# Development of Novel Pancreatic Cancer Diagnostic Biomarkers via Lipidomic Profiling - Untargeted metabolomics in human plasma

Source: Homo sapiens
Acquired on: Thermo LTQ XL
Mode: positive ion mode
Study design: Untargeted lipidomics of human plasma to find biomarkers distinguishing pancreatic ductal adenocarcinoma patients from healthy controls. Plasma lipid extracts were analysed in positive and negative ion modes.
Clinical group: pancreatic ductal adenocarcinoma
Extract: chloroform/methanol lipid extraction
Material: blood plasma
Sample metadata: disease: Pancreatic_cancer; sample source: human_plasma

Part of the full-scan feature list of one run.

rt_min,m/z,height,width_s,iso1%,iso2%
6.29,703.572,2.9e6,5,41,10
6.36,806.567,4.1e5,6,47,-
6.42,732.551,1.9e5,3,-,-
6.43,379.352,2.6e6,7,22,-
6.48,782.567,6.9e5,7,48,-
6.60,758.566,9.4e5,9,45,-
6.70,494.564,2.4e5,9,-,-
6.71,301.140,1.3e6,6,-,-
6.71,259.281,5.3e5,9,-,-
6.71,209.051,3.1e5,12,-,-
6.71,281.171,3.0e5,6,-,-
6.71,272.293,2.2e5,4,-,-
6.71,195.035,2.2e5,11,-,-
6.73,429.371,2.7e5,4,-,-
6.84,452.481,4.2e5,5,-,-
6.87,784.582,1.6e6,6,46,-
6.90,369.350,1.6e6,5,-,-
6.91,810.597,5.3e5,4,-,-
6.92,61.064,3.4e6,10,-,-
6.92,742.572,5.3e5,3,-,-
6.94,768.587,1.3e6,4,46,-
6.96,149.022,1.2e6,5,-,-
6.97,279.158,6.8e6,7,16,-
6.97,301.140,2.4e6,6,16,-
6.97,259.189,2.0e6,13,-,-
6.97,205.085,1.3e6,6,-,-
6.97,391.282,5.7e5,6,-,-
6.97,281.171,4.2e5,4,-,-
6.97,209.051,3.4e5,7,-,-
7.01,731.603,4.7e5,6,47,-
7.06,834.599,1.4e5,3,-,-
7.12,760.583,8.6e5,8,48,-
7.22,810.598,4.5e5,7,53,-
7.31,259.281,2.5e5,8,-,-
7.31,104.114,2.2e5,26,-,-
7.37,786.598,7.1e5,10,50,-
7.37,83.046,1.7e5,4,-,-
7.49,259.281,4.4e5,9,-,-
7.50,301.140,3.9e6,7,17,-
7.50,272.294,6.7e5,10,-,-
7.51,391.282,5.6e5,8,-,-
7.53,281.171,7.3e5,8,-,-
7.53,287.221,3.5e5,6,-,-
7.63,812.614,4.2e5,8,57,-
7.66,195.035,2.4e5,5,-,-
7.71,480.512,2.9e6,9,36,-
7.76,259.189,2.7e6,27,16,-
7.76,391.283,7.4e5,18,-,-
7.76,199.168,5.3e5,37,-,-
7.76,135.101,4.5e5,44,-,-
7.76,304.247,3.9e5,9,-,-
7.77,279.158,1.0e7,21,17,-
7.77,287.220,4.4e5,27,-,-
7.82,205.085,1.9e6,21,-,-
7.84,259.281,4.3e5,3,-,-
7.84,157.083,3.3e5,2,-,-
7.92,759.635,4.1e5,4,-,-
7.95,195.035,3.0e5,14,-,-
7.98,494.528,3.2e5,3,-,-
8.03,788.614,4.4e5,7,-,-
8.12,811.667,3.7e5,4,-,-
8.25,157.083,4.1e5,9,-,-
8.31,270.315,5.3e6,16,20,-
8.44,286.309,2.2e7,39,20,-
8.44,564.460,6.9e5,23,-,-
8.62,647.457,6.2e5,5,-,-
8.71,508.543,4.0e6,9,39,-
8.82,258.278,3.1e6,51,-,-
8.82,157.083,5.9e5,31,-,-
8.82,564.461,5.2e5,9,-,-
8.87,302.143,1.1e6,51,-,-
8.90,301.140,6.1e6,52,-,-
9.04,463.446,5.4e6,9,27,-
9.07,122.125,4.7e5,22,-,-
9.09,813.682,4.9e5,7,-,-
9.13,199.168,3.9e5,9,-,-
9.43,122.125,5.1e5,8,-,-
9.47,199.168,4.0e5,16,-,-
9.54,122.125,4.7e5,5,-,-
9.73,135.101,4.0e5,7,-,-
9.94,199.168,4.2e5,5,-,-
10.03,536.574,1.8e6,12,36,-
10.16,258.278,3.4e6,105,18,-
10.16,391.283,8.2e5,485,-,-
10.35,199.168,4.0e5,4,-,-
10.35,135.101,4.6e5,19,-,-
10.55,199.168,4.5e5,7,-,-
10.86,135.101,5.0e5,93,-,-
10.93,199.168,4.7e5,4,-,-
10.97,83.046,5.2e5,19,-,-
10.99,122.125,4.1e5,3,-,-
11.05,413.265,3.7e5,3,-,-
11.22,199.169,4.5e5,29,-,-
11.42,185.092,3.6e5,9,-,-
11.61,83.046,5.9e5,38,-,-
11.87,185.092,3.8e5,12,-,-
11.97,413.265,3.7e5,18,-,-
12.12,185.092,3.8e5,12,-,-
12.26,122.125,4.4e5,17,-,-
12.37,135.101,4.2e5,4,-,-
12.38,185.092,3.9e5,7,-,-
12.65,367.334,4.5e5,11,-,-
12.65,135.101,3.9e5,53,-,-
13.23,304.247,3.6e5,40,-,-
13.28,122.125,4.4e5,58,-,-
13.35,135.101,3.5e5,5,-,-
13.44,199.169,4.3e5,340,-,-
13.47,533.525,1.4e6,16,37,-
13.59,122.125,4.6e5,56,-,-
13.80,135.101,3.6e5,14,-,-
13.85,304.247,4.0e5,56,-,-
13.85,325.309,3.3e5,7,-,-
14.20,135.101,3.4e5,7,-,-
14.51,149.023,1.9e6,495,-,-
14.54,122.125,4.2e5,5,-,-
14.65,122.125,4.2e5,7,-,-
14.66,304.247,3.7e5,5,-,-
14.93,287.221,4.3e5,266,-,-
15.01,413.265,5.3e5,157,-,-
15.02,301.140,1.1e7,489,16,-
15.02,309.203,8.4e5,463,-,-
15.02,281.171,2.1e6,493,-,-
15.03,304.247,3.8e5,33,-,-
15.13,122.125,4.2e5,18,-,-
15.19,143.045,3.4e5,16,-,-
15.35,209.051,9.6e5,323,-,-
15.35,185.092,5.3e5,278,-,-
15.35,122.125,3.9e5,22,-,-
15.47,143.045,3.4e5,5,-,-
15.47,304.247,3.1e5,4,-,-
15.55,135.101,2.9e5,4,-,-
15.59,143.045,3.0e5,7,-,-
15.60,369.350,5.6e5,39,-,-
15.72,143.045,3.3e5,5,-,-
15.73,304.247,3.6e5,12,-,-
16.09,122.125,4.1e5,30,-,-
16.11,413.265,4.8e5,97,-,-
16.11,304.247,3.8e5,23,-,-
17.28,195.035,6.8e5,18,-,-
17.28,135.101,4.0e5,5,-,-
17.40,466.533,1.2e6,12,-,-
17.49,104.115,8.0e5,21,-,-
17.53,83.046,4.6e6,10,-,-
17.53,226.951,2.9e6,8,-,-
17.53,90.976,2.6e6,8,-,-
17.53,158.963,2.6e6,9,-,-
17.54,118.122,6.9e5,11,-,-
17.55,157.083,1.2e6,22,-,-
17.67,189.097,3.3e7,8,10,15
17.67,205.074,3.0e7,9,8,-
17.67,145.017,2.4e7,9,-,-
17.67,161.065,7.6e6,7,-,-
17.67,177.043,2.9e6,9,-,-
17.67,147.050,1.4e6,4,-,-
17.68,129.039,7.5e6,9,-,-
17.68,191.022,4.7e6,9,-,-
17.68,259.023,3.0e6,3,-,-
17.68,303.077,1.7e6,3,-,-
17.68,274.974,1.7e6,7,-,-
17.70,259.190,1.8e6,6,-,-
17.83,121.122,3.7e7,26,-,-
18.07,191.022,5.3e5,8,-,-
18.07,62.068,5.2e5,4,-,-
18.17,121.122,4.4e7,8,-,-
18.24,121.122,4.3e7,7,-,-
18.29,199.168,4.9e5,3,-,-
18.35,199.168,4.9e5,3,-,-
18.40,121.122,4.3e7,7,-,-
18.49,316.308,5.9e5,3,-,-
18.53,121.122,4.2e7,7,-,-
18.58,121.122,4.5e7,14,-,-
18.69,316.308,5.4e5,6,-,-
18.89,260.192,6.5e5,3,-,-
19.10,121.122,4.4e7,26,-,-
19.31,121.122,4.3e7,8,-,-
19.36,121.122,4.9e7,20,-,-
19.71,121.122,4.5e7,4,-,-
19.83,302.143,6.4e5,6,-,-
